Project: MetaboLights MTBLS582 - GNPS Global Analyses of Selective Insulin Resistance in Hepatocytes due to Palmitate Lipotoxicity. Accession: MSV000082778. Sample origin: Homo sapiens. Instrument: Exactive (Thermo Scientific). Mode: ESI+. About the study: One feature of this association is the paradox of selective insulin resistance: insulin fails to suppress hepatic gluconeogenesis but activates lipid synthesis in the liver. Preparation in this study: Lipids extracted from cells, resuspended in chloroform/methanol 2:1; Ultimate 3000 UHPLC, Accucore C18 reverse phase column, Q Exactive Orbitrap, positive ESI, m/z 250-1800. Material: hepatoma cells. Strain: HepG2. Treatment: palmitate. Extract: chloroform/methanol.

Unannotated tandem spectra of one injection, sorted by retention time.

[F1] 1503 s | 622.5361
100.1121 <4.19>; 231.0105 <3.05>; 236.2371 <10.33>; 252.2687 <5.27>;
264.2686 <66.94>; 282.2786 <5.82>; 356.3727 <3.12>; 383.3995 <3.37>;
465.4311 <3.05>; 622.5363 <100.00>

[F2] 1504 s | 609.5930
307.3106 <26.66>; 308.2946 <93.80>; 309.3262 <30.03>; 310.3102 <100.00>;
325.3212 <25.90>; 327.3369 <29.00>; 591.5813 <9.40>

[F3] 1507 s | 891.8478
90.9773 <36.99>; 158.9639 <35.11>; 226.9512 <30.96>; 307.3106 <37.13>;
308.2947 <100.00>; 309.3266 <29.79>; 310.3105 <77.39>; 325.3209 <37.30>;
327.3367 <25.81>; 591.5849 <24.69>

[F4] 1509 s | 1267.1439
384.3251 <32.23>; 385.3310 <13.04>; 401.3491 <14.44>; 402.3538 <6.73>;
670.6104 <100.00>

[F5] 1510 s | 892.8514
307.3107 <42.90>; 308.2923 <100.00>; 309.2976 <56.20>; 309.3277 <27.51>;
310.3077 <95.21>; 311.3132 <49.17>; 325.3213 <38.45>; 326.3242 <24.26>;
327.3370 <27.64>; 592.5837 <33.18>

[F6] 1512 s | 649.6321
100.1126 <18.63>; 252.2682 <11.79>; 253.2726 <7.91>; 264.2684 <100.00>;
265.2720 <76.34>; 282.2788 <13.40>; 283.2826 <10.99>; 366.3727 <9.67>;
383.3995 <42.32>

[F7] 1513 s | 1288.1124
687.5791 <59.42>; 705.5903 <13.16>; 987.8444 <36.84>; 1288.1123 <100.00>

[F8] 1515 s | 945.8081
92.1049 <2.17>; 226.9495 <1.39>; 265.9623 <2.21>; 323.2573 <4.79>;
339.2886 <2.33>; 381.3823 <1.50>; 645.5400 <21.95>; 661.5333 <12.90>;
718.4015 <1.29>; 945.8085 <100.00>

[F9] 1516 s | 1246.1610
100.1125 <34.47>; 117.1386 <4.20>; 226.9510 <6.22>; 364.3566 <24.65>;
381.3836 <100.00>; 645.6291 <94.48>

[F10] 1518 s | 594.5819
310.3097 <100.00>; 311.3160 <18.14>; 328.3182 <13.02>

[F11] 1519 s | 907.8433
307.3105 <43.48>; 308.2946 <100.00>; 325.3212 <44.80>; 359.0300 <4.23>;
589.5665 <30.96>

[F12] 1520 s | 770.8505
90.9772 <26.25>; 158.9640 <30.62>; 226.9514 <100.00>; 362.9269 <10.88>
